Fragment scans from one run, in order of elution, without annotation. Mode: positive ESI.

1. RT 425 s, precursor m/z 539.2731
	533.5731   11
	531.6151   31
	530.8110   23
	529.1411   17
	522.1700   34
	521.2241   100
	520.1810   69
	512.1940   17
	510.1081   14
	509.1301   13
	504.1920   26
	503.1951   87
	496.1471   18
	495.1350   27
	494.1340   14
	493.1731   16
	491.2160   21
	490.3481   11
	479.8331   19
	473.2111   59
	470.1620   13
	426.1020   28
	423.1670   22
	412.0710   14
	410.1800   14
	409.2371   13
	396.1671   12
	394.1171   11
	384.2230   11
	370.2241   12
	329.0741   19
	296.9400   10
	268.1801   11
	254.1520   11
	211.0070   10
	183.1560   31

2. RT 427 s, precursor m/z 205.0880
	201.0601   100
	176.9930   57
	176.1270   34
	132.0670   42

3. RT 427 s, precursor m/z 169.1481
	141.1601   100
	124.1271   52
	69.9151   2

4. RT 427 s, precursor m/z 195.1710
	191.0420   4
	190.1091   14
	189.0211   7
	187.9870   4
	184.9971   4
	178.0501   7
	177.1521   11
	176.0171   5
	169.0591   6
	168.0561   60
	167.0731   100
	166.1071   12
	165.1710   4
	163.0321   5
	155.0050   3
	153.9940   2
	153.0290   2
	152.0140   7
	151.0381   8
	150.0921   13
	149.1040   4
	148.0010   4
	147.0821   3
	142.0561   10
	135.1160   4
	134.1041   2
	125.0851   3
	121.9911   3
	115.0760   5
	111.0980   2
	101.0441   7
	97.9420   2
	94.0171   22
	72.1011   3

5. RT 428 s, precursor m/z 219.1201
	217.1350   12
	216.0281   100
	215.0681   26
	213.8530   9
	203.1070   17
	201.2080   24
	192.1630   31
	190.0920   32
	162.9910   34

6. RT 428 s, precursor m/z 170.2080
	167.0730   29
	166.0941   100
	165.0941   6
	164.0730   3
	154.0650   2
	151.1531   2
	141.0521   4
	140.0311   23
	115.0451   2

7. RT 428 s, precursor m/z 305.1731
	287.1250   2
	278.0601   10
	277.1381   54
	259.1320   7
	249.1050   5
	236.1421   4
	235.1351   9
	223.0050   3
	221.0581   4
	208.1091   10
	196.0121   4
	195.0631   16
	181.1231   11
	180.1280   100
	179.1141   5
	167.0861   15
	165.1150   2
	162.0670   2
	153.0731   16
	152.1151   15
	150.0851   2
	139.1701   9
	125.0551   4
	110.9690   2

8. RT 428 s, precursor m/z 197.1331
	180.0721   12
	171.0621   4
	170.0581   11
	169.1121   100
	153.1171   2
	124.0960   11
	98.1261   3
	72.0181   56
	70.0151   20

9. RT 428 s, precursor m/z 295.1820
	279.0800   3
	278.1481   2
	277.2161   3
	268.1551   22
	267.1750   100
	254.1051   5
	253.0721   25
	251.0190   4
	249.0480   5
	226.1540   7
	224.9931   2
	223.1511   6
	220.0151   3
	219.1171   17
	213.1441   3
	199.0641   5
	198.1781   78
	197.1851   2
	180.1471   2
	177.0591   2
	152.1410   5
	151.1311   77

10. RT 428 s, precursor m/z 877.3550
	859.3110   2
	850.2941   22
	849.3450   100
	731.3181   6
	730.2941   31
	640.3140   4
	612.2191   4
	560.2300   4
	463.2251   14
	415.1351   7
	406.1431   6
	387.1871   8

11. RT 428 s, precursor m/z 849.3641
	832.4471   3
	831.2890   5
	822.2270   4
	821.3160   4
	732.0891   2
	731.2711   46
	730.2510   100
	703.2521   6
	702.2601   18
	674.2411   3
	673.2440   5
	613.2291   12
	612.2560   21
	561.1230   4
	560.2340   10
	532.3120   4
	493.1021   4
	464.2071   10
	463.1731   59
	444.2121   3
	435.2631   3
	407.1910   6
	406.1811   25
	388.1871   8
	387.1691   40
	379.1220   2
	378.2271   4
	290.2381   3

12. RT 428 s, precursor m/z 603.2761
	585.2150   3
	568.0660   2
	567.1531   2
	528.2330   2
	516.3541   3
	507.1731   6
	506.1891   33
	500.1740   2
	416.1261   23
	415.1950   100
	388.1181   12
	387.1880   53
	336.1451   2
	319.1320   3
	318.1931   15
	290.1120   5
	268.0131   3
	189.9361   2
	189.0761   5

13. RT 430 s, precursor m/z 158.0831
	130.9561   4
	130.0621   84
	114.8951   4
	114.0510   71
	112.9750   2
	112.0611   100
	102.0060   17
	101.0381   4
	86.0311   19
	84.0411   23
	82.9811   8
	74.0391   4
	72.9521   27
	67.9260   2
	59.0620   14
	58.0541   3
	55.9250   7

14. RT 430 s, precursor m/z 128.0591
	113.0841   17
	111.0650   9
	100.8950   3
	100.0251   4
	95.0791   100
	94.0381   23
	85.9971   37
	82.0810   8

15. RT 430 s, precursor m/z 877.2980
	859.3331   3
	850.3391   17
	849.3470   100
	848.6381   3
	731.2791   4
	730.3000   31
	640.2291   6
	612.2250   3
	560.1880   4
	463.2380   14
	415.1801   7
	406.1650   4
	387.2411   8

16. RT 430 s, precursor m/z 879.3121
	860.2940   4
	851.3630   31
	850.3530   100
	732.1650   7
	731.2700   23
	730.2761   6
	641.3641   2
	640.3030   3
	561.2270   2
	560.2850   2
	465.2201   2
	464.2791   9
	463.2630   7
	416.1411   4
	415.1301   4
	408.1371   2
	407.1301   4
	406.0481   3
	388.1261   4
	387.2151   3

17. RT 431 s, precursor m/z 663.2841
	654.6841   9
	653.5080   9
	648.5071   11
	646.1960   55
	645.2560   100
	644.2950   42
	638.7600   10
	636.0391   11
	634.2671   25
	629.1600   8
	628.2131   14
	620.2170   9
	619.1841   22
	601.2260   7
	598.1151   14
	597.1891   12
	594.3580   16
	591.3201   20
	588.1871   10
	583.2430   7
	572.2270   8
	563.1650   16
	550.2640   7
	548.2860   9
	547.1830   11
	546.1740   7
	537.8801   10
	522.6950   10
	493.1860   7
	490.3421   11
	489.1861   7
	476.2601   6
	475.0170   13
	418.1180   7
	395.2140   9
	355.2371   9

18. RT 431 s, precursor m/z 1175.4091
	1159.4451   5
	1158.3540   48
	1157.3850   100
	1148.3981   7
	1147.5791   18
	1140.1211   5
	1131.7690   3
	1130.3730   5
	1083.3300   3
	1080.5710   3
	1078.2671   13
	1060.3160   12
	1028.4320   11
	1010.4291   4
	1007.8801   5
	994.8940   3
	965.1590   10
	958.3190   3
	947.3251   17
	946.4560   5
	932.3721   9
	930.0461   3
	922.1661   4
	920.2661   4
	891.3840   4
	863.3850   4
	827.2130   3
	796.0381   4
	761.1300   7
	705.2570   3
	704.3130   3
	686.4970   3
	593.1570   4
	571.4630   3
	451.1930   3
	382.1660   4

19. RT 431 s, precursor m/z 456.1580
	439.1220   2
	427.0951   3
	381.1690   12
	370.1350   3
	343.0611   5
	286.9791   16
	286.1000   100
	268.2391   2
	189.0721   9
	171.0171   3

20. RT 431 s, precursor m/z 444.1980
	435.1391   7
	429.0121   19
	428.0431   10
	427.1391   54
	426.1581   100
	425.2010   22
	417.0741   26
	416.1431   62
	415.2031   18
	414.1501   15
	408.2150   25
	402.0410   8
	401.1221   10
	400.1790   10
	399.1230   10
	398.0820   10
	397.0921   13
	396.1681   45
	382.1420   7
	380.9820   6
	380.1151   8
	376.2740   6
	375.1920   69
	373.1580   11
	355.1131   8
	353.0141   7
	331.0621   7
	328.1331   7
	316.0911   24
	288.1351   7
	283.0851   77
	277.1181   33
	276.1880   44
	272.1171   27
	265.0351   14
	235.1020   11

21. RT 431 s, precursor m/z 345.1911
	328.1430   5
	327.1960   5
	318.0630   3
	317.1811   5
	300.2201   3
	272.0201   2
	271.1391   25
	258.0961   5
	248.1811   17
	244.0791   2
	243.1581   18
	227.0871   6
	226.1421   100
	172.1281   13
	169.9130   3
	169.1231   28
	141.1211   6

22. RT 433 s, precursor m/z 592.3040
	575.2860   25
	574.3170   100
	565.2980   29
	564.3270   87
	548.2610   5
	547.2600   13
	535.2751   3
	523.3550   3
	522.2291   7
	521.3041   31
	505.2711   4
	495.2391   7
	494.4011   3
	493.2551   6
	480.1841   6
	479.2901   21
	477.2880   3
	464.2321   17
	451.1521   7
	450.2101   20
	397.1861   5
	396.1750   22
	394.4521   3
	393.2421   11
	382.2261   12
	378.2551   6
	368.1471   5
	365.0540   2
	354.1360   4
	339.2081   11
	325.2270   13
	312.1240   2
	311.1200   14
	297.2190   6
	254.1150   3
	226.0670   4

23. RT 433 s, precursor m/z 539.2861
	522.0690   6
	521.1741   33
	520.1541   6
	503.4560   2
	465.1691   20
	464.2511   100
	452.1320   27
	446.0630   2
	442.8961   4
	436.3641   12
	425.1041   2
	423.7380   5
	368.0620   2
	330.1711   6
	329.1360   60
	272.0581   20
	269.1600   3
	268.1240   11
	212.0810   3

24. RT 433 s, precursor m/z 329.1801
	312.0490   2
	311.0121   3
	255.0981   15
	254.1511   100
	226.9421   5
	226.1470   20
	175.1291   11
	154.9720   30

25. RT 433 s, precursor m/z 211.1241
	208.1000   4
	207.1340   8
	206.0621   20
	205.0560   18
	194.9341   3
	194.1191   16
	193.0860   100
	183.9480   2
	170.0091   13
	169.0511   67
	167.1080   13

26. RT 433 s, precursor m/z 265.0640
	248.1130   23
	247.1011   72
	246.1240   15
	238.0171   25
	237.0830   70
	236.1121   81
	235.1491   100
	232.9960   2
	223.9541   23
	223.0850   99
	222.1091   86
	221.1641   11
	220.0651   14
	219.0981   13
	218.0961   7
	214.1390   4
	212.9841   3
	212.0411   4
	211.1011   24
	209.0761   3
	208.1970   10
	207.1221   8
	206.1061   7
	204.9501   3
	200.9430   2
	195.9381   5
	195.1080   39
	194.2450   4
	193.0430   8
	190.1230   7
	170.0330   3
	169.1200   15
	168.0430   4
	167.0651   37
	146.0410   3
	120.9830   3

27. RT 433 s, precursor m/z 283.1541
	266.0760   5
	265.0890   23
	253.1541   3
	248.0910   5
	247.0900   21
	240.0980   20
	239.0911   100
	237.0991   3
	236.0821   6
	235.0891   17
	223.1091   10
	212.1101   3
	211.1361   24
	195.0911   4
	167.0991   3

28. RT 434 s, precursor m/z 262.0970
	252.8770   4
	233.9900   5
	219.0630   22
	218.1541   11
	217.0951   100
	206.2560   3
	174.0020   3

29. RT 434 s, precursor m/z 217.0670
	206.9790   5
	206.1061   6
	200.0070   3
	198.0580   4
	191.0261   12
	190.0871   100
	189.0631   13
	188.0981   25
	186.9091   5
	186.0650   6
	185.1620   2
	174.9760   4
	174.0211   4
	171.9570   4
	169.9820   5
	167.0490   5
	160.0650   17
	148.0870   4
	132.0370   6
	72.0550   2
	68.0310   2

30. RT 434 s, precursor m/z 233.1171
	227.1810   5
	215.8961   8
	215.0490   35
	207.0140   5
	206.0281   13
	205.0970   13
	204.0761   59
	203.0551   100
	197.1840   4
	189.9551   6
	189.0950   5
	187.9761   18
	187.0641   10
	186.0990   13
	185.1321   8
	176.0450   6
	175.0370   12
	174.0721   11
	173.0751   40
	163.8720   4
	161.0101   26
	160.0580   7
	158.9571   18
	157.8860   3
	155.0310   6
	147.0181   23
	146.0800   4
	136.1370   10
	134.0971   5
	133.0090   15
	120.1000   5
	110.0981   8
	94.0340   8
	86.0750   11
	79.8970   13
	70.0520   4

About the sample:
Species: Trichophyton erinacei
MS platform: Orbitrap Fusion
Study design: Culture broth extracts of the dermatophyte Trichophyton erinacei type strain were profiled by LC-MS and molecular networking to detect beta-lactam antibiotics. A pure penicillin G standard was run for comparison.
This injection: medium: Sabouraud dextrose broth; material: culture broth extract; extract: HP-20 resin, acetone eluate; strain: IMI 101051
Project: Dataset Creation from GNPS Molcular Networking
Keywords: Hedgehog, Trichophyton, Benzylpenicillin
Repository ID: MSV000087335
